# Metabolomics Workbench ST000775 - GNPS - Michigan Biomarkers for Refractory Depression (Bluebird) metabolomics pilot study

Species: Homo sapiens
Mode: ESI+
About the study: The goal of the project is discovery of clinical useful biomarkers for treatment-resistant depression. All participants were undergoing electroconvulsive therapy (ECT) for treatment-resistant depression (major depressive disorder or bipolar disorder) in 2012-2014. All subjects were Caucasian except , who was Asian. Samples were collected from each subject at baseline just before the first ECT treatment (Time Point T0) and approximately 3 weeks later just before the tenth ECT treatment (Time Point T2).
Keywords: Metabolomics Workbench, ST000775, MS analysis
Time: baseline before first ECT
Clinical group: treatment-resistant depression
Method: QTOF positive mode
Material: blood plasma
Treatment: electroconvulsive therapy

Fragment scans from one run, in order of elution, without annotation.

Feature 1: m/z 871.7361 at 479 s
184.0735 <17>
813.6110 <3>
813.6830 <100>
871.7304 <17>

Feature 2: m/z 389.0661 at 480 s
116.9683 <28>
134.9781 <4>
152.9875 <2>
195.0361 <100>
371.0553 <20>
389.0653 <7>

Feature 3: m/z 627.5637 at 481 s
59.0620 <38>
195.0331 <10>
207.0361 <5>
239.0011 <11>
313.2634 <18>
327.2487 <25>
328.2509 <12>
339.2946 <19>
341.3004 <6>
356.2733 <6>
384.3241 <10>
410.3300 <7>
516.4420 <8>
522.4702 <31>
558.1543 <8>
577.5420 <8>
592.5430 <12>
609.6122 <46>
617.4905 <47>
617.5155 <19>
627.5590 <100>

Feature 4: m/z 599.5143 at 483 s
59.0629 <30>
89.0628 <1>
113.1121 <1>
231.0977 <6>
314.2793 <2>
316.2728 <2>
564.4969 <3>
564.5245 <5>
599.5133 <100>

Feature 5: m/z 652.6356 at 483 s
59.0637 <16>
236.2430 <1>
250.2520 <1>
266.2495 <2>
282.2855 <2>
337.2648 <1>
337.2817 <1>
352.3477 <1>
353.2650 <1>
355.3211 <2>
409.3339 <2>
547.4629 <1>
558.5693 <2>
576.5792 <6>
594.5750 <3>
616.6113 <3>
617.5485 <3>
634.6132 <19>
635.3516 <1>
635.5526 <1>
650.5372 <1>
652.6382 <100>

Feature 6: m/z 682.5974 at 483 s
88.0771 <29>
369.3504 <2>
369.3736 <1>
495.2691 <1>
496.2841 <1>
497.2716 <4>
497.2947 <2>
553.3149 <2>
553.3392 <3>
577.5662 <2>
595.5939 <3>
609.3665 <1>
609.3974 <6>
617.5330 <1>
646.6088 <2>
647.5708 <2>
649.4699 <2>
664.6244 <9>
665.4622 <18>
665.4894 <1>
680.3709 <1>
682.5956 <100>

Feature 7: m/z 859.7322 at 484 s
184.0735 <17>
801.6851 <100>
859.7262 <21>

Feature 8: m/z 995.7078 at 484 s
184.0739 <13>
401.1913 <3>
801.6848 <100>
995.7071 <25>

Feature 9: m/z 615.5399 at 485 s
313.2743 <8>
314.2776 <21>
315.2814 <19>
316.2846 <10>
339.2923 <6>
340.2957 <16>
341.2965 <21>
342.2966 <12>
578.5222 <6>
579.5244 <5>
580.5295 <100>
598.5318 <6>

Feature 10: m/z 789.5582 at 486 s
116.9684 <5>
184.0730 <26>
185.0760 <4>
195.0364 <100>
789.5504 <15>

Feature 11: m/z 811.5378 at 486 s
184.0733 <26>
217.0181 <46>
262.2534 <12>
263.2577 <7>
613.6087 <8>
616.1761 <6>
617.1776 <45>
617.5108 <100>
630.6191 <6>
631.6215 <34>
649.6287 <4>
752.5965 <3>
793.6714 <91>

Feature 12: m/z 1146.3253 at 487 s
221.0841 <1>
223.0620 <1>
266.9989 <1>
281.0515 <2>
297.0815 <1>
341.0192 <3>
355.0703 <12>
371.1032 <12>
415.0399 <1>
429.0891 <11>
445.1203 <8>
503.1039 <4>
519.1426 <2>
550.6215 <1>
551.6355 <1>
577.1316 <1>
651.1537 <1>
823.6621 <1>
1111.2921 <11>
1142.6173 <1>
1146.3237 <100>

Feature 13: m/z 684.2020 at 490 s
73.0489 <1>
147.0662 <2>
207.0335 <2>
221.0845 <5>
267.0008 <3>
281.0513 <4>
295.1058 <1>
324.9849 <1>
341.0184 <19>
355.0688 <16>
359.0305 <2>
400.9833 <3>
429.0893 <31>
475.0068 <1>
489.0494 <1>
681.9988 <1>
684.2020 <100>

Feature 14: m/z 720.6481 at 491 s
83.0869 <1>
100.1137 <19>
184.0720 <2>
253.2524 <1>
262.2533 <2>
263.2560 <2>
321.2103 <3>
322.2147 <1>
369.3521 <2>
399.3287 <2>
573.5848 <1>
579.5353 <22>
585.5767 <2>
602.5828 <3>
603.5903 <17>
605.5540 <1>
620.5854 <1>
621.6001 <5>
660.4959 <6>
720.6401 <100>

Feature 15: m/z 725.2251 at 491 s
59.0632 <14>
161.1345 <2>
195.0412 <1>
395.0747 <1>
427.0110 <14>
445.0293 <4>
451.3414 <2>
502.3928 <4>
602.9800 <2>
603.0234 <2>
603.0391 <7>
621.0397 <34>
643.5279 <55>
643.5651 <8>
664.9977 <5>
665.0231 <4>
666.4384 <1>
666.4692 <2>
725.2296 <100>

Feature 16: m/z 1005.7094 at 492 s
184.0719 <2>
199.0774 <3>
219.1748 <14>
255.1382 <16>
282.2746 <4>
283.2858 <4>
306.2781 <5>
311.2043 <17>
367.2673 <2>
602.3138 <3>
764.4151 <2>
764.4570 <2>
811.5737 <4>
811.6188 <7>
820.4872 <8>
876.5114 <4>
876.5557 <14>
932.6110 <25>
987.7268 <2>
988.6558 <4>
988.7749 <8>
1005.7053 <100>

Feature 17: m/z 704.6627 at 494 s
59.0628 <11>
184.0740 <3>
185.0779 <1>
262.2563 <1>
369.3530 <1>
628.6026 <5>
704.6626 <100>

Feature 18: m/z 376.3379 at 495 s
57.0730 <2>
71.0891 <6>
85.1055 <6>
109.1017 <2>
123.1204 <9>
135.1176 <4>
182.1866 <6>
195.0342 <2>
249.2670 <3>
256.9675 <16>
267.1945 <3>
267.2712 <28>
274.9771 <9>
285.2867 <3>
315.9699 <3>
315.9915 <16>
341.1964 <4>
341.2618 <10>
341.3044 <100>
359.2620 <3>
359.3173 <40>
376.3394 <22>

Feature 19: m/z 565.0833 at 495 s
116.9701 <2>
195.0374 <23>
268.9518 <3>
310.9923 <3>
329.0063 <11>
353.0410 <3>
371.0524 <100>
565.0846 <10>

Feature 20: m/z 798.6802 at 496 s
184.0745 <5>
217.0179 <11>
250.2483 <4>
252.2690 <2>
264.2696 <17>
411.0463 <20>
465.3552 <2>
587.0703 <3>
600.6050 <9>
605.0740 <5>
618.6151 <38>
636.6252 <7>
739.5643 <2>
780.5443 <2>
780.6624 <100>
781.6439 <2>
798.6685 <90>

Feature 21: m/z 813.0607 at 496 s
184.0739 <100>
185.0762 <4>
265.2625 <4>
618.1596 <4>
619.1924 <7>
627.5568 <4>
628.5380 <4>
632.6235 <7>
650.6243 <3>
654.6116 <3>
655.6179 <5>
751.5325 <3>
779.5983 <3>
787.6420 <3>
787.6891 <4>
788.6167 <3>
794.6377 <4>
795.6743 <6>
808.5790 <4>
809.6429 <16>
810.6045 <6>
810.6384 <5>

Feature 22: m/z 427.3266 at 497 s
86.0982 <1>
104.1079 <2>
118.9202 <1>
136.9344 <2>
146.8692 <1>
148.8863 <1>
162.9471 <18>
180.9549 <3>
184.0725 <3>
222.0245 <5>
232.9914 <3>
233.0081 <1>
240.0255 <6>
264.2620 <6>
264.2754 <6>
295.2109 <3>
308.2000 <3>
324.3308 <3>
344.9857 <2>
410.4006 <1>
418.3233 <27>
427.3282 <100>

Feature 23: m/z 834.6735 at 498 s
184.0732 <3>
195.0326 <1>
361.2748 <2>
392.3900 <1>
474.3731 <2>
518.8563 <1>
561.4072 <1>
577.5347 <1>
614.6200 <5>
632.6353 <7>
633.6175 <1>
651.5685 <1>
693.6135 <4>
743.1364 <1>
776.6446 <2>
776.6841 <1>
794.5699 <1>
805.1367 <5>
805.6360 <2>
815.6989 <1>
832.0238 <1>
834.6746 <100>

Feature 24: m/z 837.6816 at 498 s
654.6145 <13>
778.6060 <27>
834.9928 <1>
837.6779 <100>

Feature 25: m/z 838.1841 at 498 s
654.6132 <69>
655.6177 <45>
778.6071 <100>
779.6091 <99>
838.1820 <13>

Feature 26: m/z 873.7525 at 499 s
184.0734 <18>
815.6971 <100>
873.7511 <13>

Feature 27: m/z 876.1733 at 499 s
184.0732 <71>
185.0770 <6>
530.3625 <5>
632.6447 <3>
654.6134 <4>
778.6110 <8>
778.6577 <4>
779.5933 <4>
815.6910 <6>
816.1395 <5>
816.6358 <4>
816.6793 <7>
816.7188 <7>
817.7050 <100>
818.7032 <11>
837.6777 <36>
838.6749 <19>
838.7151 <7>
845.6558 <9>
846.1633 <23>
873.8974 <3>
876.1713 <63>

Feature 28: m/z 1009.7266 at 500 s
184.0734 <13>
815.6999 <100>
1009.7250 <24>

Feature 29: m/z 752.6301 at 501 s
59.0619 <1>
141.0856 <1>
361.2744 <5>
369.3590 <1>
389.3032 <1>
451.3426 <1>
453.3568 <26>
479.3759 <40>
493.3857 <1>
577.5186 <31>
611.5410 <1>
692.1923 <1>
693.5023 <2>
734.6957 <1>
735.5540 <1>
735.6122 <2>
752.6405 <100>

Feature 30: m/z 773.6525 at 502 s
184.0727 <6>
264.2665 <4>
392.3897 <2>
614.6205 <22>
632.6305 <76>
712.6127 <2>
755.6419 <10>
773.6461 <100>

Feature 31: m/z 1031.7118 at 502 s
308.2975 <5>
609.5175 <3>
654.6144 <3>
778.6064 <13>
837.6788 <100>
1014.7923 <10>
1031.7097 <23>

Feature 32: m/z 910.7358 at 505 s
184.0733 <8>
432.3501 <2>
492.3720 <19>
850.6407 <6>
852.6802 <100>

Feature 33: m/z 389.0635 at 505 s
116.9686 <29>
134.9783 <4>
195.0365 <100>
371.0541 <20>
389.0650 <6>

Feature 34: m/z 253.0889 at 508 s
59.0631 <50>
88.9375 <3>
114.9527 <3>
116.9686 <76>
134.9782 <7>
152.9895 <3>
195.0365 <100>
253.0893 <15>

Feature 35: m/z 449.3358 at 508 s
59.0637 <100>
116.9698 <20>
149.0493 <7>
182.9892 <5>
195.0357 <66>
196.0446 <16>
197.0409 <19>
212.9485 <14>
253.0836 <6>
254.0938 <3>
254.2671 <9>
255.0868 <9>
255.1061 <12>
255.1134 <15>
270.1878 <9>
327.8731 <10>
368.3467 <4>
373.0599 <15>
386.3437 <4>
428.8584 <12>
431.0269 <12>

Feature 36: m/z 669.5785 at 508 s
59.0646 <100>
195.0409 <10>
370.3498 <13>
475.3180 <31>
651.6426 <9>

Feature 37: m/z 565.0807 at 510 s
116.9687 <4>
195.0358 <26>
268.9495 <3>
310.9980 <5>
329.0094 <12>
353.0436 <3>
371.0547 <100>
565.0848 <10>

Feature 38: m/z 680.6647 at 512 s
59.0632 <19>
264.2682 <2>
369.3558 <2>
381.3043 <1>
427.0111 <1>
439.2145 <1>
495.2679 <4>
551.3245 <4>
586.5953 <1>
603.0327 <1>
603.5289 <1>
604.6014 <6>
607.3958 <6>
622.6108 <2>
663.4543 <19>
663.5864 <1>
670.6050 <1>
678.4603 <1>
680.6663 <100>

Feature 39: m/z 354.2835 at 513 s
59.0524 <25>
87.0431 <11>
91.0644 <2>
100.1136 <5>
101.0980 <13>
103.0770 <100>
116.9673 <2>
119.0714 <5>
148.8909 <4>
163.1312 <7>
163.1372 <10>
175.1355 <52>
195.0430 <6>
195.1613 <3>
233.9806 <4>
234.0006 <8>
293.0067 <9>
294.0149 <9>
295.1983 <8>
319.2597 <6>
336.3282 <4>
337.2433 <18>

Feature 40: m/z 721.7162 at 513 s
236.2357 <7>
264.2687 <18>
282.2820 <3>
369.3539 <4>
370.3536 <3>
405.3282 <2>
574.5950 <2>
580.5300 <4>
586.5889 <8>
604.5993 <100>
622.6106 <24>
622.6513 <2>
721.7095 <19>

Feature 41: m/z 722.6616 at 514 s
147.1173 <3>
161.1331 <2>
175.1474 <2>
233.2269 <2>
264.2659 <2>
265.2700 <2>
301.2165 <4>
319.2282 <9>
369.3512 <100>
587.5977 <3>
604.6009 <4>
605.5996 <29>
607.5568 <3>
623.6179 <8>
687.5693 <12>

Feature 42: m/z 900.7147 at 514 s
59.0634 <7>
195.0376 <54>
253.0886 <100>
279.0949 <7>
293.2099 <10>
573.4930 <23>
575.4919 <17>
601.4421 <8>
601.5304 <8>
603.4576 <18>
605.4765 <14>
627.4631 <20>
627.5031 <7>
629.4744 <9>
706.5559 <9>
706.6823 <24>
717.6049 <15>
717.6316 <7>
841.6099 <90>
865.6680 <7>
865.6935 <6>
883.7134 <7>

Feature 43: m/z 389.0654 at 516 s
116.9680 <30>
134.9784 <5>
195.0359 <100>
371.0540 <20>
389.0652 <7>

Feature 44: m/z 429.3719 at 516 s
116.9696 <2>
137.0966 <1>
149.0986 <3>
163.1092 <4>
165.0903 <22>
175.1113 <1>
177.0899 <3>
187.1096 <1>
191.1078 <4>
195.0356 <4>
201.1297 <1>
205.1224 <2>
215.1448 <1>
219.1380 <2>
233.1550 <2>
303.2227 <2>
345.2708 <1>
371.0551 <11>
383.3233 <3>
401.3507 <3>
414.3304 <1>
429.3707 <100>

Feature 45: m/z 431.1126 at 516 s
116.9681 <17>
134.9787 <3>
195.0356 <72>
237.0825 <100>
431.1082 <10>

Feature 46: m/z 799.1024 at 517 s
59.0622 <7>
217.0174 <65>
393.0371 <3>
411.0453 <100>
587.0552 <6>
605.0723 <34>
799.1043 <17>

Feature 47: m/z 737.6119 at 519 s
59.0624 <6>
179.0017 <3>
180.0028 <2>
262.2508 <3>
263.2557 <4>
369.3514 <2>
370.3681 <2>
450.3088 <2>
579.5190 <9>
579.5410 <18>
580.5687 <2>
619.4962 <3>
620.6283 <4>
632.6216 <13>
650.6334 <2>
677.5456 <2>
702.5440 <6>
702.5875 <10>
703.5649 <3>
720.5630 <3>
720.5977 <6>
737.6156 <100>

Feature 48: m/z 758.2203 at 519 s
147.0649 <2>
184.0733 <4>
207.0320 <1>
221.0836 <3>
267.0027 <1>
281.0520 <19>
295.1020 <1>
299.0640 <2>
326.9705 <2>
341.0184 <10>
355.0698 <7>
359.0279 <1>
400.9882 <1>
415.0383 <6>
429.0888 <12>
503.1083 <15>
741.1964 <1>
755.7924 <1>
758.2222 <100>

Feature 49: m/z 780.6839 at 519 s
100.1124 <6>
184.0781 <2>
223.0457 <2>
351.1891 <2>
467.4011 <2>
475.3437 <1>
479.3343 <2>
481.3666 <2>
481.3916 <4>
492.3416 <2>
493.4081 <2>
507.4004 <7>
577.5126 <5>
597.4849 <9>
605.5634 <3>
720.5873 <1>
721.4674 <5>
721.4986 <2>
745.6226 <13>
745.6870 <1>
763.6257 <2>
780.6738 <100>

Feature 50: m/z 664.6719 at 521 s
59.0629 <8>
262.2550 <6>
266.2793 <2>
278.2851 <6>
279.2867 <8>
280.2766 <3>
280.2919 <3>
296.2991 <2>
297.3050 <2>
298.2976 <1>
369.3483 <2>
370.3495 <2>
552.3363 <3>
606.6076 <1>
608.3885 <2>
628.6211 <2>
628.6415 <2>
629.5363 <5>
646.6380 <45>
647.5543 <8>
647.6666 <4>
664.6653 <100>

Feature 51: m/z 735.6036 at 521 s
59.0631 <9>
184.0712 <11>
250.2618 <5>
262.2555 <24>
264.2637 <17>
278.2894 <7>
280.2612 <6>
282.2798 <6>
419.3493 <5>
600.6237 <14>
612.6304 <4>
617.1760 <14>
618.6155 <100>
623.2394 <4>
630.5880 <11>
630.6134 <38>
630.6452 <11>
636.5806 <3>
636.6186 <24>
648.6279 <20>
648.6642 <7>
718.5161 <5>

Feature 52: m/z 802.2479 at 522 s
59.0633 <10>
184.0732 <100>
185.0754 <9>
195.0332 <4>
217.0150 <8>
219.1729 <6>
411.0675 <6>
412.0432 <8>
412.0782 <3>
413.0582 <8>
414.0530 <3>
590.0646 <5>
599.4849 <11>
659.6121 <3>
660.6542 <6>
661.6344 <9>
715.4651 <4>
742.5518 <5>
742.5901 <6>
749.4706 <5>
784.6782 <9>
802.2363 <58>

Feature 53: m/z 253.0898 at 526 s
59.0635 <45>
88.9377 <3>
114.9530 <2>
116.9686 <78>
134.9785 <6>
152.9886 <3>
195.0369 <100>
253.0908 <11>

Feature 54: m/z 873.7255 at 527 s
59.0625 <2>
116.9675 <3>
184.0733 <4>
195.0359 <50>
237.0831 <5>
576.5067 <1>
703.5706 <2>
811.5253 <1>
814.5748 <2>
815.6753 <1>
815.7112 <2>
838.6906 <2>
873.7209 <100>

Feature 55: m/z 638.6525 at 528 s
250.2536 <6>
251.2567 <7>
252.2637 <3>
264.2703 <10>
265.2724 <14>
266.2747 <7>
282.2764 <2>
283.2860 <3>
339.2866 <5>
602.6202 <6>
603.5298 <6>
618.6189 <3>
620.6234 <100>
621.3188 <2>

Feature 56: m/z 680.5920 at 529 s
243.2167 <2>
293.2131 <7>
294.2152 <6>
311.2222 <5>
369.3524 <28>
370.3551 <35>
381.3378 <2>
439.1964 <4>
495.2685 <20>
551.3260 <18>
607.3903 <33>
621.0472 <4>
645.5525 <2>
662.6678 <5>
663.4490 <100>
680.5988 <6>

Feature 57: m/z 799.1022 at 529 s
217.0186 <55>
393.0387 <3>
411.0473 <100>
587.0602 <6>
605.0748 <34>
799.1087 <18>

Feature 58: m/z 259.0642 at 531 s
98.9761 <22>
116.9862 <1>
139.0143 <2>
140.0070 <1>
156.9709 <1>
157.9711 <1>
158.0126 <41>
176.0262 <2>
181.1429 <1>
199.0370 <1>
217.0199 <5>
217.0386 <1>
218.0144 <3>
218.0293 <14>
218.0605 <4>
236.0386 <1>
241.1566 <2>
242.1434 <1>
242.2160 <3>
259.0653 <100>

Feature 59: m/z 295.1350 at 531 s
116.9679 <58>
134.9791 <5>
152.9886 <2>
195.0362 <91>
196.0390 <5>
237.0839 <100>
295.1391 <5>

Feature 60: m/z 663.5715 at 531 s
262.2518 <22>
263.2558 <18>
265.2747 <3>
280.2650 <3>
281.2671 <3>
369.3544 <8>
439.2113 <2>
495.2649 <12>
551.3227 <11>
607.3625 <2>
607.3907 <7>
607.4114 <2>
615.6276 <2>
627.6401 <6>
645.6376 <100>
